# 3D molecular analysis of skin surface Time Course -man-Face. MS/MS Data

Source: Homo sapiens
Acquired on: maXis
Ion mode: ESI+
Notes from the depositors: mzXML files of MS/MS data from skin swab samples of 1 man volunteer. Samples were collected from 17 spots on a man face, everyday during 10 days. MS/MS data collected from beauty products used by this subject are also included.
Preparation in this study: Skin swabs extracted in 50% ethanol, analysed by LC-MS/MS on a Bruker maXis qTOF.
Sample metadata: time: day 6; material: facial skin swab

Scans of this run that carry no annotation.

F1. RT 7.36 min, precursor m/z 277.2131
[277.2145,100] [262.1489,18] [201.0647,17] [220.2052,15] [219.2611,13] [231.0839,12] [275.1676,11]

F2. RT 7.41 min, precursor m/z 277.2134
[277.2141,100] [167.1082,60] [159.1223,23] [107.0854,22] [243.2078,22] [253.0644,21] [153.0934,21] [237.1195,20] [220.2171,20] [145.0995,19] [247.0219,19] [239.0758,19] [135.0825,18] [135.1195,18]

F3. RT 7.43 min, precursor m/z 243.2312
[243.2317,100] [229.0494,13] [150.1392,12] [183.0987,12] [223.2103,11] [201.1848,11] [205.1975,11] [226.0770,11] [201.0931,10] [109.0489,9] [225.2130,9] [95.0551,9] [227.1676,8] [153.1169,7]

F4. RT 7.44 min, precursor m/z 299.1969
[299.1944,100] [155.1430,8] [235.2018,8] [257.2522,8] [237.2146,7] [179.0413,7] [189.0962,7] [151.1163,6] [189.1646,6] [137.1002,6] [152.9248,6] [201.0169,6] [297.2725,5] [235.1591,5]

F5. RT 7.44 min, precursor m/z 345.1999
[220.2319,100] [244.9400,98] [309.2678,98] [299.1978,93] [318.0018,88] [300.2103,77] [245.2266,72] [273.1805,72] [195.1764,67] [194.9957,65] [281.2560,58] [342.7748,53] [343.1176,51] [282.2549,44]

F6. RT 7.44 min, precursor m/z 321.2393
[321.2409,100] [319.2238,18] [275.2074,15] [195.0708,12] [319.1742,12] [251.0832,10] [184.1208,9]

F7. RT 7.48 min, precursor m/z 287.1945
[287.1953,100] [244.2353,48] [226.2251,25] [188.9649,13] [97.1016,12] [129.0944,12] [173.0130,11] [228.1436,11] [285.1615,11] [230.2891,11] [243.2295,11] [282.7066,11] [93.0650,10] [261.2348,9]

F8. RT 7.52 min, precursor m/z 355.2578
[355.2598,100] [287.1912,31] [265.2519,25] [247.2438,14] [143.1190,12] [319.3039,11] [121.1036,11] [229.2028,10] [241.2285,10] [288.2015,10] [310.3044,9] [95.0860,9] [292.8824,9] [339.2971,9]

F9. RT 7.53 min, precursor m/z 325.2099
[325.2126,100] [265.2582,11] [220.0901,11] [289.7201,9] [259.2216,9] [179.1984,8] [84.0074,8] [293.6836,8] [285.2689,7] [323.2118,7] [263.2426,7] [131.0806,7] [287.1941,7] [290.1301,7]

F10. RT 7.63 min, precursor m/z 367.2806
[367.2850,100] [105.8613,16] [309.1239,12] [365.1311,12] [341.3058,11] [365.2721,11] [325.2077,10] [102.9673,10] [119.0817,10] [248.0520,9] [299.2004,9] [325.1682,9] [364.9510,9] [249.1849,9]

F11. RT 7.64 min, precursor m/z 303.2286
[303.2328,100] [301.2144,14] [237.2175,13] [301.1296,13] [278.9276,12] [283.1818,11] [297.0836,9] [281.1324,9]

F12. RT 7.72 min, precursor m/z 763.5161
[763.5160,100] [760.4926,29] [741.3924,28] [759.4806,27] [750.8955,21] [150.8105,21] [761.1398,21] [463.2301,19] [723.4614,19] [653.4086,19] [489.1916,18] [760.6183,18] [461.1848,18] [716.8918,18]

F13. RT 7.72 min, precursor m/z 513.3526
[513.3584,100] [511.3363,35] [373.2600,26] [302.2135,24] [457.3120,24] [325.8039,24] [435.9627,23] [503.3393,23] [372.2627,23] [353.2520,22] [226.9605,21] [497.3391,21] [371.2440,21] [397.2686,21]

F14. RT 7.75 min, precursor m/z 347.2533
[347.2547,100] [345.2345,20] [278.1835,10] [244.7499,9] [158.9967,8] [301.2041,8] [333.2719,8] [193.1573,7] [211.0955,7] [308.8023,7] [245.2390,6] [248.1399,6] [272.7726,5] [329.2944,5]

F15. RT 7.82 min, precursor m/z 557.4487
[301.2112,100] [302.2129,24]

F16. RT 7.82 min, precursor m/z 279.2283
[277.1745,100] [263.2196,38] [195.8662,30] [245.2262,27] [260.8419,21] [277.1311,20] [277.2677,7]

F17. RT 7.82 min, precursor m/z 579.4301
[579.4311,100] [301.2157,78] [513.3702,30] [302.2126,20] [536.3521,19] [262.2421,18] [279.2231,17] [133.0796,16] [508.3253,16] [327.1989,16] [577.5250,16] [577.4398,15] [160.0372,15] [494.4302,14]

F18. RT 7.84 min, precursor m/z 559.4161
[559.4161,100] [301.2123,81] [302.2158,19] [241.9307,4] [557.3779,4] [123.0409,4] [320.0706,4] [505.0151,4] [434.4721,4] [133.0660,3] [109.0966,3]

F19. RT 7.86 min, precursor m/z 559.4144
[559.4218,100] [301.2143,46] [557.3771,12] [302.2142,12] [301.2666,11] [544.0507,10] [225.2041,9] [557.6531,9] [551.3682,9] [233.0793,8] [520.2556,8] [300.0587,8] [557.0000,8] [459.2896,8]

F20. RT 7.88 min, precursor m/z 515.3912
[515.3895,100] [513.3433,14] [255.1172,7] [399.2173,7] [492.6759,6] [229.1639,6] [281.0459,6] [512.3325,6] [512.7786,5] [501.4885,5] [227.9603,5] [266.1603,5] [309.2189,5] [347.2181,5]

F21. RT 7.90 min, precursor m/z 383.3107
[383.3112,100] [381.2962,18] [338.3430,16] [216.1746,9] [341.1992,8] [248.2401,8] [170.1503,8] [321.3216,7] [339.3380,7] [349.2682,7] [175.1636,6] [112.0012,6] [303.3161,6] [381.4408,6]

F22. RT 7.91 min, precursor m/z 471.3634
[471.3657,100] [215.1370,12] [427.2096,12] [407.2339,11] [288.2008,10] [469.2804,10] [156.0739,9] [121.0138,9] [215.1078,9] [437.8098,9] [395.2857,8] [398.1836,8] [469.3156,8] [406.3274,8]

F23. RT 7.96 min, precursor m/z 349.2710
[349.2698,100] [347.2498,30] [316.0066,13] [347.1903,12] [304.2271,9] [265.1058,8] [194.8844,7] [185.1294,7] [305.2381,5] [252.2007,5] [347.7266,3]

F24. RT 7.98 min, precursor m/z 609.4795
[327.2271,100] [328.2325,17] [329.2396,10] [606.3480,10] [609.4788,8] [192.9139,8] [326.1703,7] [327.1379,7] [308.3161,7] [240.2310,6] [268.2617,6] [328.2729,6] [326.6630,6] [236.1243,6]

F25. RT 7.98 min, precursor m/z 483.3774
[483.3765,100] [481.3619,75] [481.2986,22] [391.2834,11] [383.3283,10] [409.3049,9] [159.0242,9] [463.4013,9] [480.3486,9] [481.2475,9] [159.1573,8] [373.7676,8] [143.1024,8] [373.2368,8]

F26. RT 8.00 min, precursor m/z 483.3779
[483.3780,100] [481.3633,55] [480.3571,11] [393.9808,8] [481.8024,8] [327.2243,7] [287.1880,7] [369.1721,6] [297.0045,6] [321.2358,6] [464.3486,6] [481.2820,6] [373.2406,5] [316.7463,5]

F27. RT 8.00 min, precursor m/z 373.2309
[373.2325,100] [327.2208,23] [156.9229,16] [371.2093,16] [315.2207,14] [331.1459,13] [333.2680,13] [341.2910,13] [356.2320,13] [370.2513,13] [280.2619,12] [265.2580,12] [274.2537,12] [356.8220,12]

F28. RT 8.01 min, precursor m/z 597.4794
[327.2243,100] [328.2326,15] [315.2282,12] [144.0013,10] [313.2809,8] [595.8324,8] [595.5688,8] [533.4065,8] [579.6206,8] [264.1861,7] [315.2674,7] [265.7314,7] [595.5549,7] [111.0616,7]

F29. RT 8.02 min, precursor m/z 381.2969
[381.2982,100] [315.2248,22] [321.2968,9] [227.9782,8] [379.3100,8] [348.1832,7] [346.3176,7] [303.1624,7] [292.3413,7] [343.3646,6] [327.2534,6] [316.2297,6] [365.3278,6] [234.1408,5]

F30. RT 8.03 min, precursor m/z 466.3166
[466.3183,100] [111.0197,4] [376.3195,3] [226.1069,3] [364.0697,3] [202.0340,3] [447.2849,3] [422.4145,3] [213.1595,2] [255.1553,2] [369.2489,2] [351.1531,2] [395.2187,2] [327.2282,2]

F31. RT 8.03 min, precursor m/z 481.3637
[481.3624,100] [479.3451,23] [411.1515,12] [478.3183,10] [401.8580,10] [327.2338,9] [383.9835,9] [441.3445,9] [248.2905,9] [418.8713,9] [209.0964,9] [236.2408,9] [193.1104,8] [478.5447,8]

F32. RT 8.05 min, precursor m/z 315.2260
[315.2273,100] [272.2624,22] [271.2634,20] [200.8619,18] [280.7425,17] [277.7491,16] [271.3351,16] [290.7715,16] [291.2536,15] [313.2146,12] [277.2187,11] [291.7055,7] [110.9108,6]

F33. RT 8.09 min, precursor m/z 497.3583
[497.3518,100] [439.3143,89] [381.2757,58] [466.3126,56] [226.9485,41] [440.3235,41] [395.2996,35] [382.2864,32] [273.8153,27] [413.3006,23] [466.8187,21] [304.7199,21] [295.9283,21] [355.2745,21]

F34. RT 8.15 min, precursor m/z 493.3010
[493.3033,100] [318.2004,37] [490.3015,33] [422.2343,31] [491.2539,31] [268.3041,30] [342.9036,29] [459.7924,29] [355.2599,28] [491.3329,28] [382.3004,25] [320.8651,24] [353.2408,24] [474.3608,24]

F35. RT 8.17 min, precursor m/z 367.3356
[199.1445,100] [252.8806,96] [299.1942,84] [367.3311,75] [312.2356,73] [159.1121,71] [242.1815,65] [300.2065,65] [259.2438,58] [234.8964,56] [365.3123,51] [365.1525,49] [365.1221,47] [245.1516,44]

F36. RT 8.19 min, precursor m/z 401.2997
[401.3028,100] [399.2833,21] [294.2977,19] [399.3402,17] [109.0592,13] [398.3385,12] [341.1515,11] [267.0960,10] [341.2507,9] [214.1805,9] [371.8885,4] [291.9771,2]

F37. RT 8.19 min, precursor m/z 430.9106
[226.9513,100] [362.9287,61] [158.9649,42] [261.1798,26] [407.3022,22] [135.1149,21] [361.3480,21] [149.0631,20] [393.2939,19] [429.3349,15] [357.1230,14] [428.3087,14] [428.2798,8] [183.8291,7]

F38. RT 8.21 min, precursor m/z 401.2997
[398.3315,100] [324.8058,37] [374.3142,37] [390.1504,34] [399.2526,33] [399.3321,33] [309.0155,32] [399.2088,32] [291.1750,31] [335.2512,29] [383.3361,26] [399.3043,24] [362.3928,23] [363.7126,21]

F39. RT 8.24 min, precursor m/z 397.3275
[397.3302,100] [329.2442,11] [369.3880,9] [291.2941,7] [360.1989,7] [395.2925,7] [395.2582,6] [267.0181,6] [395.1875,6] [330.2405,5] [353.2896,5] [370.3588,5] [327.2282,5] [355.2263,5]

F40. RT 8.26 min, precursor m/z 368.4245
[368.4254,100] [317.0264,10] [215.8616,10] [217.0314,10] [208.1764,9] [302.1444,9] [329.2474,8] [331.1642,8] [292.3140,7] [329.2221,7] [342.3915,7] [247.2472,7] [331.3055,7] [302.2343,6]

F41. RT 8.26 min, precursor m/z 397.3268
[397.3261,100] [327.2262,46] [173.1281,36] [329.2442,29] [395.4164,29] [394.6885,25] [158.9641,22] [395.3295,22] [395.1750,20] [350.8174,17] [387.3918,16] [175.0162,15] [379.3292,10] [180.8006,4]

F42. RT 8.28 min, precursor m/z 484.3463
[243.1726,100] [481.3566,94] [214.1573,88] [185.1335,77] [209.1280,53] [482.3094,53] [482.3706,51] [272.2010,48] [299.3487,47] [289.2514,46] [275.1809,44] [467.3474,43] [235.1590,38] [117.0855,37]

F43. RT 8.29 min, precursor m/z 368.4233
[368.4216,100] [106.0826,9] [109.0842,9] [271.1939,8] [229.8271,8] [320.8653,7] [329.2330,7] [366.1423,6] [299.1800,6] [271.2398,6] [298.0897,6] [300.1826,5] [248.8176,5] [301.1991,5]

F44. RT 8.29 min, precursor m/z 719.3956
[719.4014,100] [599.4495,65] [600.4626,16] [200.0614,16] [477.1611,14] [323.1081,13] [493.4136,13] [447.8912,13] [631.3555,13] [226.9696,12] [580.4025,12] [108.9034,12] [482.3487,12] [329.2547,12]

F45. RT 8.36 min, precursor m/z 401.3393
[401.3399,100] [159.1196,25] [399.3097,24] [132.9924,23] [361.2683,21] [85.8747,20] [235.1252,20] [131.0805,19] [157.1024,19] [359.2812,19] [358.3085,17] [357.3071,17] [185.1347,16] [179.1716,16]

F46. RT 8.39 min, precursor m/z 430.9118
[226.9502,100] [240.1754,30] [429.2192,30] [250.1786,27] [274.2701,26] [363.2685,23] [184.8911,21] [429.3267,21] [158.9615,21] [273.1769,21] [330.2085,19] [144.9774,17] [290.1230,17] [378.8213,17]

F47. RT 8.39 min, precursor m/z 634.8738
[633.1457,100] [430.9114,75] [632.5206,56] [209.2055,50] [331.2618,49] [475.3060,49] [498.9003,47] [423.3307,44] [595.4729,42] [295.0970,41] [329.2435,41] [599.4231,40] [158.9654,39] [381.2657,39]

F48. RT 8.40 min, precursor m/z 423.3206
[423.3222,100] [227.2006,16] [132.0852,12] [127.8851,10] [175.1505,10] [249.1882,10] [172.9894,9] [251.1242,9] [368.1904,9] [305.0262,9] [211.0956,8] [421.3240,8] [335.1386,8] [218.0928,7]

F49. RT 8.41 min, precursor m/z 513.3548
[513.3541,100] [297.2186,91] [455.3156,39] [510.8333,36] [250.1884,32] [135.0340,32] [511.3775,32] [339.2171,30] [305.2036,29] [477.4438,27] [496.4246,27] [242.9225,26] [336.9738,26] [371.2557,25]

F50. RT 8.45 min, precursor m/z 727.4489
[727.4465,100] [725.5577,27] [659.7271,20] [387.2936,19] [708.0305,18] [252.8784,17] [458.3723,16] [165.0896,16] [725.9434,15] [274.9232,14] [716.4707,14] [723.5629,14] [236.1457,13] [378.8950,12]

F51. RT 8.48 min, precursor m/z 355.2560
[355.2574,100] [313.2956,25] [331.3077,20] [353.2822,16] [304.7899,15] [181.1701,14] [226.9456,14] [295.2683,13] [309.2817,13] [353.2448,13] [167.1367,11] [332.2917,11] [353.1849,11] [349.3131,10]

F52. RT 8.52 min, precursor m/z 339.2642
[339.2631,100] [304.1681,14] [246.7342,12] [270.9743,11] [337.1060,10] [91.9412,9] [337.2697,8] [337.0650,7] [159.9669,4]

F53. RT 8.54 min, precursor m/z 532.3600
[254.1370,100] [461.3639,100] [530.3905,92] [271.2033,90] [530.3218,87] [529.4833,83] [522.3676,79] [395.2181,77] [529.3860,77] [260.2990,75] [529.3233,75] [521.8674,73] [467.3597,71] [226.9513,69]

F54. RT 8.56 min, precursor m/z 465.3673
[465.3703,100] [463.3457,44] [293.2060,23] [463.1871,23] [224.1030,21] [207.1380,20] [463.4057,16] [458.2231,14] [415.2372,13] [362.4459,12] [458.7942,11] [329.2400,7]

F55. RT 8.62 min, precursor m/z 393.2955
[393.2967,100] [149.0249,31] [113.1304,12] [204.9779,11] [391.3314,10] [167.0412,9] [391.1885,9] [150.0292,9] [169.0330,9] [289.9432,8] [177.0836,8] [325.2289,8] [368.8353,7] [281.1687,7]

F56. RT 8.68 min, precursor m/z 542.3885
[243.1793,100] [231.1950,88] [185.1339,82] [369.2609,69] [301.2184,55] [214.1529,49] [404.9406,48] [196.9882,46] [389.2750,45] [244.1652,44] [289.2369,44] [115.1298,43] [203.1136,43] [488.3169,38]

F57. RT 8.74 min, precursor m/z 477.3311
[477.3324,100] [475.3737,31] [397.2818,27] [407.2572,27] [343.0798,27] [226.9551,25] [320.8538,25] [475.3903,24] [270.1617,20] [475.3348,20] [270.9638,19] [383.2419,19] [413.3325,16] [475.4398,15]

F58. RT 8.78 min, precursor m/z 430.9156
[226.9524,100] [158.9607,25] [365.1374,20] [181.8779,18] [429.2690,17] [319.2593,16] [227.9571,16] [363.9328,14] [428.3183,14] [429.2978,14] [294.9297,13] [231.2473,10] [227.1465,9] [361.9384,8]

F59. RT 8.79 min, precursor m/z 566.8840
[430.9161,100] [362.9261,96] [226.9537,61] [158.9650,60] [363.9294,31] [251.9163,30] [564.3890,29] [296.8640,28] [371.1788,27] [427.3083,27] [550.5127,26] [290.9204,24] [257.1236,23] [364.0392,23]

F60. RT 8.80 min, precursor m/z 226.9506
[158.9653,100] [209.1452,39] [189.1289,33] [145.9569,31] [211.1215,29]
